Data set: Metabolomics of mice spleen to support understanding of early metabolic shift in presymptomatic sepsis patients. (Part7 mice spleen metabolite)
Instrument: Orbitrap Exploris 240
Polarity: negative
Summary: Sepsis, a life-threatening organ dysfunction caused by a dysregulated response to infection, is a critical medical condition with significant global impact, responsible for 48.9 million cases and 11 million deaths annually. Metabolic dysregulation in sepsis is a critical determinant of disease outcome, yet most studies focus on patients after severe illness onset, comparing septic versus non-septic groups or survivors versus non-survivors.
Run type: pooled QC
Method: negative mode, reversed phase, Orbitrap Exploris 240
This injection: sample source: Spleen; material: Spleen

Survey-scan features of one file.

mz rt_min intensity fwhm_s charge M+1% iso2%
180.067 7.98 6.7e4 3 - - -
362.941 8.01 6.1e4 24 - - -
331.249 8.03 2.8e5 3 - - -
239.129 8.03 2.6e5 3 - - -
195.139 8.03 9.4e4 3 - - -
473.996 8.04 1.5e5 8 - - -
463.967 8.04 7.0e4 6 - - -
429.988 8.05 2.2e5 3 - - -
419.959 8.05 2.0e5 3 - - -
194.082 8.05 9.7e4 3 - - -
401.993 8.05 7.6e4 3 - - -
421.956 8.05 7.2e4 2 - - -
243.160 8.06 1.6e5 3 - - -
682.151 8.09 1.4e5 3 - - -
435.206 8.09 9.9e4 4 - - -
601.324 8.09 9.7e4 3 - - -
658.173 8.09 9.6e4 4 - - -
646.189 8.09 7.4e4 3 - - -
647.192 8.09 6.3e4 3 - - -
492.195 8.09 6.1e4 8 - - -
384.161 8.10 1.9e5 16 1 24 -
174.926 8.10 7.0e4 6 - - -
446.161 8.10 5.7e4 21 - - -
390.044 8.11 3.5e5 3 - - -
101.941 8.11 3.3e5 72 - - -
380.015 8.11 3.1e5 3 1 17 26
252.916 8.11 2.1e5 50 - - -
344.038 8.11 1.9e5 3 - - -
143.935 8.11 1.7e5 64 - - -
334.010 8.11 1.4e5 3 - - -
219.951 8.11 1.1e5 26 - - -
362.049 8.11 1.1e5 3 - - -
223.902 8.11 9.3e4 32 - - -
131.951 8.11 9.1e4 63 - - -
146.931 8.11 7.4e4 13 - - -
394.085 8.11 6.0e4 3 - - -
227.165 8.12 1.2e5 4 - - -
336.026 8.12 1.2e5 3 - - -
346.054 8.12 1.2e5 4 - - -
465.787 8.12 6.0e4 59 - - -
